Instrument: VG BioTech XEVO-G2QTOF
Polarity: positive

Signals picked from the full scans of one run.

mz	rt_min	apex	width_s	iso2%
660.180	2.56	1.8e2	1	-
112.019	2.56	1.4e2	5	-
130.051	2.56	1.3e2	9	-
706.156	2.56	1.2e2	8	-
98.983	2.57	1.6e2	2	-
199.987	2.57	1.3e2	7	-
105.068	2.57	2.1e2	2	-
135.102	2.57	1.9e2	1	-
122.094	2.57	1.8e2	2	-
135.100	2.58	2.0e2	3	-
182.986	2.58	2.0e2	6	-
762.121	2.58	1.7e2	1	-
169.086	2.58	1.4e2	1	-
105.071	2.58	2.4e2	2	-
709.220	2.58	2.3e2	2	-
114.093	2.58	1.7e2	1	-
314.185	2.58	1.4e2	1	-
179.031	2.58	1.3e2	4	-
110.020	2.58	3.5e2	2	-
141.959	2.58	3.2e2	5	-
375.101	2.58	2.1e2	1	-
139.037	2.59	2.4e2	1	-
184.983	2.59	1.3e2	3	-
308.095	2.59	2.0e2	3	-
692.183	2.59	1.3e2	1	-
474.166	2.59	1.2e2	1	-
139.039	2.59	2.6e2	3	-
169.976	2.59	2.6e2	13	-
113.060	2.59	2.4e2	2	-
168.065	2.59	1.8e2	1	-
130.047	2.59	1.5e2	1	-
151.038	2.59	1.4e2	2	-
207.046	2.59	1.3e2	1	-
335.115	2.60	2.6e2	1	-
339.049	2.60	1.6e2	1	-
111.020	2.60	2.6e2	3	-
199.987	2.60	2.0e2	3	-
158.002	2.61	1.4e2	3	-
171.991	2.61	2.1e2	4	-
515.108	2.62	3.4e2	1	-
110.018	2.62	2.9e2	2	-
186.954	2.62	2.7e2	2	-
166.088	2.62	2.1e2	2	-
138.054	2.62	1.2e2	2	-
186.956	2.62	3.7e2	6	-
692.193	2.62	2.2e2	6	-
115.076	2.62	1.5e2	3	-
182.990	2.62	2.0e2	2	-
363.101	2.62	1.7e2	2	-
113.963	2.63	1.9e2	2	-
447.109	2.63	1.7e2	1	-
229.156	2.63	2.2e2	3	-
308.092	2.63	2.1e2	3	-
500.135	2.63	1.5e2	2	-
449.028	2.64	3.2e2	5	-
139.039	2.65	3.8e2	5	-
449.045	2.65	3.5e2	6	-
217.540	2.65	2.2e2	2	-
760.115	2.65	2.1e2	2	-
175.059	2.65	2.0e2	6	-
760.084	2.65	1.8e2	5	-
111.044	2.65	1.3e2	5	-
1116.233	2.66	1.6e2	2	-
709.210	2.67	4.3e2	7	-
517.145	2.67	4.2e2	9	-
135.043	2.67	4.0e2	6	-
325.085	2.67	4.0e2	5	-
1119.216	2.67	2.8e2	6	-
157.051	2.67	2.5e2	6	-
1471.295	2.67	2.3e2	5	-
377.085	2.67	2.2e2	7	-
731.178	2.67	2.0e2	5	-
764.113	2.67	1.3e2	6	-
409.035	2.67	1.2e2	7	-
1118.194	2.71	4.0e2	5	-
707.194	2.71	2.7e2	6	-
516.121	2.71	2.1e2	7	-
707.168	2.71	2.0e2	6	-
601.075	2.71	1.7e2	7	-
135.046	2.71	1.5e2	13	-
135.038	2.71	1.5e2	6	-
689.180	2.71	1.2e2	6	-
129.055	2.71	1.2e2	9	-
747.158	2.73	3.1e2	9	-
551.134	2.73	2.6e2	7	-
728.180	2.73	2.2e2	6	-
871.228	2.73	1.9e2	5	-
1114.194	2.73	1.8e2	7	-
354.095	2.74	4.1e2	11	-
335.079	2.74	2.4e2	10	-
601.103	2.74	1.8e2	8	-
374.070	2.75	1.9e2	3	-
182.985	2.75	1.4e2	9	-
449.049	2.75	1.3e2	6	-
169.085	2.77	1.2e2	3	-
498.009	2.78	4.2e2	4	-
130.968	2.78	3.2e2	4	-
154.988	2.78	1.6e2	6	-
146.056	2.80	2.8e2	5	-
146.064	2.80	2.6e2	4	-
169.975	2.80	1.5e2	6	-
209.088	2.80	1.4e2	6	-
128.953	2.81	3.0e2	6	-
413.142	2.81	2.8e2	5	-
408.025	2.81	1.5e2	4	-
114.091	2.82	1.4e2	6	-
705.181	2.82	1.3e2	5	-
154.995	2.85	1.5e2	1	-
179.037	2.86	3.4e2	8	-
341.087	2.86	2.3e2	1	-
130.971	2.86	1.4e2	4	-
137.063	2.86	1.4e2	4	-
111.019	2.86	2.5e2	4	-
266.153	2.87	1.5e2	5	-
184.984	2.87	1.4e2	5	-
186.953	2.88	2.1e2	9	-
611.160	2.88	1.7e2	4	-
177.057	2.89	3.1e2	2	-
148.059	2.89	1.4e2	4	-
158.000	2.89	1.3e2	10	-
190.087	2.90	2.3e2	3	-
186.957	2.90	2.1e2	3	-
113.963	2.91	1.7e2	3	-
202.946	2.91	1.7e2	4	-
762.094	2.91	1.2e2	3	-
691.198	2.91	4.1e2	5	-
202.953	2.91	2.3e2	3	-
627.153	2.92	4.1e2	3	-
182.982	2.92	2.2e2	4	-
181.052	2.92	2.0e2	6	-
465.102	2.93	4.0e2	6	-
611.178	2.93	1.7e2	4	-
515.124	2.93	1.6e2	6	-
301.143	2.93	1.3e2	3	-
707.180	2.94	1.8e2	2	-
407.128	2.94	1.4e2	5	-
709.202	2.94	4.0e2	6	-
407.137	2.95	1.6e2	5	-
127.073	2.95	1.3e2	5	-
811.180	2.95	1.2e2	3	-
517.142	2.96	2.5e2	5	-
171.991	2.99	2.9e2	5	-
180.102	2.99	2.8e2	3	-
154.988	2.99	1.8e2	3	-
130.966	2.99	3.4e2	12	-
128.949	3.00	3.0e2	2	-
139.040	3.00	1.5e2	2	-
169.977	3.01	2.8e2	8	-
325.065	3.01	2.5e2	3	-
111.017	3.01	2.3e2	5	-
110.020	3.02	2.4e2	5	-
308.093	3.02	1.8e2	4	-
401.114	3.02	1.4e2	2	-
153.128	3.03	1.5e2	4	-
398.079	3.03	1.4e2	5	-
521.202	3.04	3.2e2	3	-
225.086	3.05	1.8e2	4	-
612.181	3.06	2.3e2	4	-
148.057	3.06	1.8e2	7	-
181.083	3.08	4.1e2	5	-
181.047	3.08	3.4e2	7	-
354.093	3.08	3.1e2	7	-
406.077	3.08	1.5e2	4	-
179.030	3.08	1.3e2	8	-
583.122	3.08	1.2e2	9	-
353.088	3.09	4.1e2	7	-
181.051	3.09	2.6e2	8	-
612.155	3.09	2.5e2	9	-
454.017	3.09	1.9e2	5	-
172.078	3.09	1.6e2	6	-
353.080	3.13	2.7e2	7	-
169.973	3.13	2.6e2	4	-
190.088	3.13	1.9e2	7	-
575.141	3.13	1.6e2	8	-
190.957	3.14	1.2e2	7	-
326.216	3.15	3.1e2	4	-
419.139	3.15	1.8e2	9	-
141.962	3.15	1.5e2	8	-
758.153	3.15	1.3e2	3	-
795.190	3.16	3.6e2	8	-
186.954	3.16	1.7e2	11	-
202.948	3.16	1.5e2	9	-
919.282	3.17	1.9e2	3	-
356.105	3.18	1.3e2	3	-
265.155	3.19	1.4e2	2	-
365.056	3.19	1.3e2	3	-
153.090	3.20	1.7e2	5	-
368.112	3.21	4.0e2	5	-
408.075	3.21	3.9e2	5	-
790.142	3.22	2.0e2	4	-
186.053	3.22	1.4e2	5	-
440.152	3.22	1.4e2	3	-
709.212	3.23	1.8e2	5	-
408.087	3.23	1.6e2	6	-
517.139	3.26	1.7e2	4	-
111.983	3.26	1.3e2	11	-
127.077	3.27	2.2e2	8	-
154.990	3.27	1.8e2	10	-
164.042	3.27	1.7e2	2	-
202.952	3.27	1.7e2	3	-
